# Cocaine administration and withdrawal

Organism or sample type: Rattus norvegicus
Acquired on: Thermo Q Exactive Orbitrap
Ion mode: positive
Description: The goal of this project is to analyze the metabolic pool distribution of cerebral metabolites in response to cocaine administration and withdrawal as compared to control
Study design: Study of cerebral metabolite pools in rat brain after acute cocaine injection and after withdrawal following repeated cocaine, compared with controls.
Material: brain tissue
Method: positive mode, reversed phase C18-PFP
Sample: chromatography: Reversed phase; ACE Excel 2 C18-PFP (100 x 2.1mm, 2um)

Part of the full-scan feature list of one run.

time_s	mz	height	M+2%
153	368.1	6.2e5	-
153	385.7	2.2e5	-
153	390.9	1.9e5	-
153	207.2	1.5e5	-
154	605.9	1.1e5	-
154	201.3	2.5e5	-
156	401.8	5.5e5	-
156	190.1	2.7e5	-
156	415.7	4.3e5	-
156	567.1	3.3e5	-
156	357.0	2.8e5	-
156	453.8	1.1e5	-
157	717.4	1.4e5	-
157	235.2	4.2e5	3
157	566.5	1.2e5	-
158	344.1	4.7e5	4
158	195.9	1.6e5	-
158	295.2	1.2e5	9
158	628.1	1.3e5	-
159	627.7	1.6e5	-
160	302.2	1.8e5	-
161	449.8	1.6e5	-
161	364.1	7.5e5	4
161	398.1	2.2e5	-
161	367.8	1.4e5	29
162	200.1	3.8e7	30
162	362.0	2.1e6	-
162	398.7	1.1e6	-
162	400.7	6.5e5	22
162	231.2	1.2e5	-
163	874.8	5.9e5	-
163	698.9	2.6e5	-
163	559.5	1.3e5	-
163	669.6	1.2e5	-
164	656.6	3.0e6	-
164	525.5	1.1e6	-
164	96.1	3.9e5	-
164	692.7	1.2e5	-
164	875.1	7.0e5	-
164	502.9	1.9e5	-
164	670.1	1.6e5	-
164	149.2	1.2e5	-
165	245.2	2.0e5	11
166	539.1	2.7e5	10
166	592.1	2.7e5	-
167	739.9	4.5e5	-
167	652.4	1.5e5	-
167	655.6	1.1e5	-
168	970.2	7.1e5	-
168	388.2	4.7e5	5
168	808.6	3.4e5	-
168	492.2	1.3e5	-
168	727.4	1.2e5	-
169	673.2	1.5e5	-
169	510.0	6.5e5	-
169	679.5	3.0e5	-
169	190.1	2.7e5	-
169	166.1	2.6e5	-
169	682.4	1.2e5	-
170	377.2	3.8e6	3
170	752.7	1.2e5	24
171	861.1	1.3e5	-
171	717.6	1.2e5	-
171	674.8	3.6e5	-
171	592.2	2.6e5	-
171	236.0	1.8e5	-
171	789.4	1.6e5	-
171	505.9	1.5e5	-
171	546.8	1.1e5	-
172	506.5	8.7e5	-
172	592.5	5.3e5	-
172	792.8	1.9e5	-
172	570.6	1.7e5	-
172	669.6	1.1e5	-
172	793.3	6.2e5	-
172	634.8	5.0e5	-
172	667.1	2.0e5	-
173	624.2	1.9e5	-
173	670.1	1.6e5	-
173	973.0	4.6e5	-
173	793.5	2.9e5	7
173	811.1	2.2e5	-
174	244.1	8.8e6	-
174	246.1	8.2e6	1
174	818.5	1.7e6	-
174	546.0	2.6e5	-
174	488.6	1.8e5	-
174	375.2	1.2e5	-
174	655.0	9.4e5	-
174	755.8	1.6e5	-
174	810.8	1.5e5	-
174	817.7	1.4e5	-
174	820.2	1.2e5	-
174	701.8	1.2e5	-
174	879.1	1.1e5	-
175	567.3	1.7e5	-
175	441.8	1.2e5	-
175	196.0	3.6e5	-
175	642.0	2.8e5	-
175	197.1	2.3e5	-
175	585.5	3.9e5	-
175	752.7	1.2e5	-
176	702.4	1.6e6	-
176	877.6	1.5e6	-
176	648.5	2.4e5	-
176	432.2	4.7e5	5
176	613.6	1.2e5	-
177	599.6	2.5e6	-
177	799.0	1.1e6	3
177	599.0	2.5e5	-
177	734.5	1.6e5	-
177	614.0	1.3e5	-
177	612.5	1.2e5	-
177	479.8	3.5e5	-
177	195.4	1.9e5	-
177	850.8	1.6e5	-
177	638.6	3.8e5	-
177	723.9	1.3e5	-
178	798.4	1.8e5	-
178	708.8	1.5e5	-
178	683.6	1.2e5	-
179	682.9	4.8e5	-
179	546.4	2.1e5	8
179	214.1	2.1e5	-
179	909.8	1.9e5	-
179	596.1	2.2e6	-
179	477.0	3.9e5	-
180	794.4	1.0e6	-
180	590.2	3.0e5	-
180	786.4	2.6e5	-
180	95.8	3.0e5	-
181	595.3	2.8e5	-
181	558.1	2.0e5	-
181	905.4	2.0e5	14
181	743.8	1.8e5	-
181	679.4	6.9e5	-
181	543.7	2.3e5	-
181	770.5	1.1e5	-
181	754.5	3.2e5	-
181	673.5	1.1e5	-
182	767.6	6.7e5	-
182	959.2	3.8e5	-
182	639.8	3.7e5	-
183	770.9	8.6e5	-
183	616.9	2.1e5	-
183	641.6	1.3e5	-
183	591.7	2.0e5	-
183	980.8	1.1e5	-
183	736.2	5.9e5	-
183	589.1	2.3e5	-
183	767.0	1.4e5	-
183	981.6	1.3e5	-
184	476.3	4.2e5	5
185	761.5	1.3e6	-
185	813.4	5.6e5	-
185	609.4	5.3e5	-
185	160.2	4.0e5	-
185	376.1	2.1e5	-
185	651.1	1.3e5	-
186	732.7	6.0e5	-
186	586.2	2.7e5	-
186	976.4	2.5e5	-
186	139.2	5.8e5	-
186	814.6	1.9e5	-
186	760.8	1.3e5	-
186	171.0	1.1e5	-
186	234.1	3.1e6	2
186	822.7	3.8e5	12
186	662.7	2.1e5	-
186	785.8	1.6e5	-
186	454.9	1.6e5	-
187	217.1	1.9e6	3
187	811.4	3.3e5	-
187	449.6	3.1e5	-
187	239.1	2.1e5	-
187	606.6	5.5e5	-
187	810.6	3.1e5	-
187	649.2	1.9e5	-
188	758.1	1.4e6	-
188	606.1	1.3e5	-
188	752.1	1.9e5	-
188	716.2	1.4e5	-
188	895.0	1.2e5	-
189	720.0	1.3e5	-
189	96.1	4.4e5	-
190	520.3	3.0e5	-
191	901.9	4.5e5	-
191	722.0	4.3e5	-
191	721.4	2.2e5	-
191	601.7	1.9e5	-
193	719.1	5.5e5	-
193	898.5	4.4e5	-
193	898.1	2.2e5	-
193	599.4	1.6e5	-
194	223.1	1.7e5	-
194	206.1	1.4e5	-
194	994.6	1.2e5	-
196	740.9	2.6e5	-
196	741.6	1.8e5	-
196	564.3	2.5e5	8
198	151.2	1.5e6	4
199	150.2	1.6e5	-
200	96.0	2.8e5	-
201	95.5	1.3e5	-
202	608.3	1.9e5	12
202	313.2	1.4e5	-
203	817.1	1.3e5	14
204	204.1	3.4e5	-
204	247.1	1.2e5	-
205	470.0	4.8e5	5
205	453.4	2.8e5	6
205	475.4	1.1e5	-
205	130.2	1.2e5	-
206	377.7	3.4e5	-
206	652.3	1.3e5	13
206	166.2	1.1e5	-
207	182.2	2.2e6	-
207	199.0	2.0e6	-
207	360.7	7.3e5	-
207	361.8	3.8e5	7
207	378.8	2.4e5	7
207	596.9	2.1e5	-
207	595.9	2.0e5	-
207	594.0	1.6e5	-
207	597.9	1.4e5	25
207	383.9	1.3e5	10
207	181.2	7.9e6	-
207	198.0	7.2e6	-
207	203.1	6.7e5	-
207	594.9	2.2e5	-
207	382.9	2.2e5	-
207	737.6	1.4e5	-
207	314.7	1.2e5	-
207	767.7	1.1e5	-
208	180.2	1.1e6	-
208	135.2	3.1e5	-
208	359.7	1.5e5	-
208	445.9	1.1e5	-
208	448.7	1.5e5	-
208	238.1	1.3e5	-
208	849.9	1.2e5	-
208	376.3	1.1e5	-
210	186.1	2.2e5	-
211	357.3	2.5e5	-
211	389.3	1.2e5	-
214	204.2	1.2e5	-
215	828.9	1.3e5	-
215	853.1	1.1e5	-
215	379.3	2.4e5	-
216	813.2	1.3e5	-
217	817.8	1.2e5	-
218	118.2	3.3e5	-
219	401.3	2.4e5	-
219	280.3	1.6e5	-
221	151.2	1.3e6	-
221	300.0	3.0e5	-
221	298.2	2.3e5	-
221	168.1	2.2e5	-
221	182.9	1.7e5	-
221	476.5	1.1e5	-
222	150.2	5.3e6	-
222	167.0	6.6e5	-
222	299.0	5.7e5	-
222	181.9	5.1e5	-
222	96.1	3.2e5	-
222	172.1	1.8e5	-
222	429.9	1.4e5	-
222	395.3	1.3e5	-
222	166.3	1.4e5	-
223	423.4	2.8e5	-
224	180.1	6.6e5	-
224	163.2	1.8e5	-
224	185.2	1.1e5	-
225	852.5	1.7e5	-
226	445.4	3.2e5	-
226	446.0	1.2e5	-
227	171.2	2.0e6	-
227	243.1	3.2e5	7
227	341.0	1.7e5	7
229	467.4	3.2e5	-
231	318.9	7.4e5	-
231	602.9	4.8e5	-
231	301.2	4.4e5	-
231	604.0	4.2e5	17
231	320.0	3.3e5	9
231	302.1	3.1e5	-
231	300.3	1.5e5	-
231	324.2	1.2e5	-
231	303.2	1.2e5	-
232	195.9	3.1e5	-
232	318.2	2.1e5	-
232	489.4	2.0e5	-
234	511.4	2.1e5	-
234	512.1	1.6e5	-
234	147.1	1.5e5	-
235	212.0	2.0e5	-
237	96.0	3.7e5	-
237	533.4	2.4e5	-
237	220.1	1.3e5	-
238	366.3	6.6e5	4
239	555.5	2.3e5	-
241	577.5	2.2e5	16
243	599.4	1.6e5	-
244	96.8	2.4e6	-
245	139.2	3.4e5	-
245	212.1	4.7e5	-
245	195.2	2.6e5	-
245	213.0	1.7e5	-
245	621.5	1.4e5	-
245	420.4	1.1e5	-
246	840.8	1.8e5	-
246	908.4	1.5e5	14
246	846.4	1.5e5	-
247	643.5	1.3e5	-
248	90.1	4.0e5	-
248	449.8	1.5e5	-
250	96.0	4.0e5	-
250	464.4	1.1e5	-
250	811.8	1.6e5	-
250	806.0	1.3e5	-
251	870.3	1.9e5	-
252	864.9	1.9e5	9
252	869.8	1.6e5	-
252	479.2	1.6e5	-
252	932.5	2.8e5	24
252	933.3	1.9e5	17
253	999.5	1.3e5	-
255	508.6	2.0e5	-
255	95.3	1.1e5	-
256	971.8	2.1e5	-
256	523.1	1.6e5	-
256	966.6	5.3e5	-
256	972.2	4.9e5	-
256	977.7	4.3e5	-
256	984.2	1.1e5	-
257	979.5	1.8e5	-
257	198.1	1.8e5	-
257	966.1	1.7e5	-
257	537.9	2.1e5	-
260	567.4	1.7e5	-
261	582.0	2.4e5	-
262	920.5	1.9e5	-
262	914.3	1.6e5	-
262	909.1	2.7e5	-
262	914.9	2.3e5	-
262	596.5	1.3e5	-
263	611.3	1.5e5	-
265	95.6	1.9e5	-
265	982.4	1.6e5	-
265	971.5	1.5e5	-
265	976.4	1.2e5	26
268	242.0	1.7e6	6
268	256.7	2.1e5	-
268	225.2	7.1e5	-
268	256.0	2.1e5	-
269	226.1	1.0e6	-
269	227.1	3.7e5	-
269	199.1	3.5e5	-
269	209.2	3.3e5	-
270	96.0	3.7e5	-
271	562.0	1.2e5	-
273	408.3	1.6e5	10
276	223.1	1.1e5	-
278	95.8	2.1e5	-
281	256.0	4.5e5	8
281	239.2	2.0e5	-
283	158.2	5.1e5	-
284	396.1	1.9e5	-
285	95.7	2.6e5	-
286	279.2	2.1e5	9
286	244.2	1.1e5	-
286	95.3	1.3e5	-
288	917.0	1.4e5	-
289	943.6	1.5e5	-
289	971.4	1.4e5	-
289	975.8	1.1e5	-
289	872.4	1.1e5	-
289	945.3	1.5e5	-
290	990.0	1.3e5	-
291	225.2	4.4e5	-
294	374.9	1.2e5	-
296	209.2	4.7e5	6
297	195.9	1.1e5	-
298	468.2	3.1e5	-
302	329.9	1.2e5	-
303	311.3	5.2e5	-
303	145.2	1.4e5	-
303	217.1	1.2e5	-
303	306.2	6.0e6	2
303	289.0	1.1e6	3
304	288.4	2.2e5	-
305	341.9	3.3e5	-
305	540.2	2.5e5	9
305	325.1	1.2e5	-
306	164.9	1.4e5	-
307	277.9	2.0e5	-
307	246.2	1.9e5	-
307	229.2	1.4e5	-
307	96.2	2.8e5	-
308	198.8	2.4e5	-
